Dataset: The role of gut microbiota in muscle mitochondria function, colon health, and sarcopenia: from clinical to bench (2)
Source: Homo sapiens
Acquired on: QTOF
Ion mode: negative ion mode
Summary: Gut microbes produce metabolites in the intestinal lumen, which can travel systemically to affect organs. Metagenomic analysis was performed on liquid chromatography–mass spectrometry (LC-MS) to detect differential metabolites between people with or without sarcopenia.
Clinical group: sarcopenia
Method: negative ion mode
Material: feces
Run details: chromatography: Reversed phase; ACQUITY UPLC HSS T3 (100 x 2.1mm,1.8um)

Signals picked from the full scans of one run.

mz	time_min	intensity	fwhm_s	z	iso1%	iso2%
199.097	4.74	3.0e3	4	-	-	-
386.070	4.74	2.2e3	5	1	25	-
317.150	4.75	2.2e3	4	1	23	-
578.218	4.80	1.4e5	4	1	21	4
515.222	4.80	4.2e4	4	1	20	5
319.166	4.80	1.3e4	3	1	15	-
551.197	4.80	1.2e4	4	1	26	35
61.989	4.80	6.9e3	7	-	-	-
417.158	4.80	6.5e3	3	1	17	-
613.188	4.80	2.7e3	5	1	33	16
382.161	4.80	1.9e3	3	1	23	-
666.266	4.83	2.2e3	6	1	35	-
407.279	4.85	4.3e3	3	1	23	-
601.258	4.87	1.0e4	3	1	28	21
664.253	4.88	1.1e4	3	1	29	-
637.233	4.88	3.3e3	3	1	27	48
201.113	4.91	1.3e4	3	1	9	-
490.116	4.94	2.0e3	5	1	26	-
488.101	4.94	2.2e3	3	1	29	-
474.085	4.96	3.5e3	3	1	24	-
509.122	4.97	6.0e3	3	1	22	6
446.127	4.97	5.5e3	3	1	24	7
576.201	4.98	2.3e3	3	1	29	-
413.163	4.99	2.8e3	4	1	24	-
554.079	5.03	2.8e4	4	1	17	8
578.216	5.03	1.6e4	4	-	-	-
201.113	5.03	3.2e3	3	1	10	-
407.279	5.03	3.2e3	3	1	23	-
240.525	5.03	2.0e3	3	2	24	-
490.117	5.04	1.7e4	3	1	18	5
193.087	5.07	3.9e3	3	-	-	-
219.845	5.08	5.9e3	36	-	-	-
221.843	5.09	3.6e3	36	-	-	-
460.107	5.11	3.8e4	3	1	19	4
429.129	5.11	3.8e3	3	1	22	-
402.101	5.11	3.3e3	3	1	24	-
366.134	5.11	2.3e3	3	1	23	-
305.081	5.14	2.8e4	3	1	6	3
380.113	5.14	2.3e3	3	1	22	-
452.134	5.15	7.9e3	3	1	21	-
